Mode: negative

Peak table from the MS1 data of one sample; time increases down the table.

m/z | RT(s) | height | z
263.169 | 1022 | 2.1e1 | -
925.685 | 1023 | 6.9e1 | 1
763.567 | 1023 | 6.0e1 | -
945.703 | 1023 | 5.5e1 | -
1226.889 | 1023 | 5.2e1 | -
910.726 | 1023 | 5.0e1 | -
999.798 | 1023 | 4.6e1 | -
833.614 | 1023 | 4.6e1 | -
936.660 | 1023 | 3.5e1 | -
1160.857 | 1023 | 3.4e1 | -
1081.779 | 1023 | 3.1e1 | -
1130.838 | 1023 | 3.0e1 | -
928.695 | 1023 | 2.5e1 | -
1163.866 | 1023 | 6.6e1 | -
993.735 | 1023 | 6.3e1 | -
1151.861 | 1023 | 6.1e1 | -
1007.745 | 1023 | 6.0e1 | 1
1141.832 | 1023 | 5.6e1 | -
1138.835 | 1023 | 4.6e1 | -
1000.769 | 1023 | 4.4e1 | -
1019.736 | 1023 | 3.9e1 | -
1154.834 | 1023 | 3.9e1 | -
1048.797 | 1023 | 3.3e1 | -
529.423 | 1023 | 2.6e1 | -
896.701 | 1023 | 2.3e1 | -
1057.784 | 1024 | 7.1e1 | -
943.698 | 1024 | 6.0e1 | -
886.689 | 1024 | 5.8e1 | -
708.539 | 1024 | 5.4e1 | -
949.684 | 1024 | 3.4e1 | -
1096.819 | 1024 | 3.1e1 | -
672.522 | 1024 | 2.9e1 | -
1128.847 | 1024 | 2.6e1 | -
904.688 | 1024 | 7.2e1 | -
1005.741 | 1024 | 6.4e1 | -
923.708 | 1024 | 6.2e1 | -
1240.892 | 1024 | 5.8e1 | 1
681.503 | 1024 | 5.5e1 | -
913.674 | 1024 | 4.9e1 | 1
965.772 | 1024 | 4.6e1 | -
566.267 | 1024 | 4.5e1 | -
981.573 | 1024 | 4.3e1 | -
1109.838 | 1024 | 4.2e1 | -
941.715 | 1024 | 4.1e1 | -
1075.792 | 1024 | 3.6e1 | -
293.181 | 1024 | 3.5e1 | -
1053.761 | 1024 | 3.5e1 | -
1059.799 | 1024 | 3.4e1 | -
1219.805 | 1024 | 3.4e1 | -
496.352 | 1024 | 3.2e1 | -
1024.735 | 1024 | 3.1e1 | -
804.579 | 1024 | 3.0e1 | -
946.688 | 1024 | 2.9e1 | -
1103.836 | 1025 | 7.0e1 | 1
713.513 | 1025 | 6.7e1 | 1
886.678 | 1025 | 5.5e1 | -
1153.839 | 1025 | 5.5e1 | -
1006.759 | 1025 | 4.7e1 | -
830.633 | 1025 | 4.2e1 | -
1159.850 | 1025 | 3.5e1 | -
1052.789 | 1025 | 2.9e1 | -
745.457 | 1025 | 5.7e1 | 1
861.616 | 1025 | 5.3e1 | -
1022.737 | 1025 | 4.8e1 | -
994.744 | 1025 | 4.5e1 | -
1164.863 | 1025 | 4.0e1 | -
1080.783 | 1025 | 3.6e1 | -
1191.850 | 1025 | 3.4e1 | -
1132.837 | 1026 | 7.0e1 | -
1118.819 | 1026 | 5.3e1 | -
927.699 | 1026 | 4.3e1 | -
1196.863 | 1026 | 3.4e1 | -
1019.770 | 1026 | 3.4e1 | -
705.523 | 1026 | 3.0e1 | -
641.452 | 1026 | 7.5e1 | -
999.760 | 1026 | 5.8e1 | -
144.927 | 1026 | 5.4e1 | -
767.624 | 1026 | 3.9e1 | -
897.680 | 1026 | 3.8e1 | -
1127.791 | 1026 | 2.9e1 | -
819.656 | 1026 | 2.8e1 | -
997.778 | 1027 | 6.4e1 | -
991.724 | 1027 | 5.6e1 | -
1157.836 | 1027 | 5.6e1 | -
1025.765 | 1027 | 3.3e1 | -
992.748 | 1027 | 3.2e1 | -
263.163 | 1027 | 2.4e1 | -
803.587 | 1027 | 4.7e1 | -
1176.872 | 1027 | 4.7e1 | -
846.627 | 1027 | 4.0e1 | -
1067.767 | 1027 | 4.0e1 | -
1178.832 | 1027 | 3.9e1 | -
910.719 | 1027 | 3.7e1 | -
773.575 | 1027 | 3.3e1 | -
822.615 | 1027 | 3.1e1 | -
715.519 | 1027 | 2.8e1 | -
118.928 | 1027 | 2.6e1 | -
1193.851 | 1027 | 2.5e1 | -
629.447 | 1027 | 2.4e1 | -
1128.831 | 1027 | 2.3e1 | -
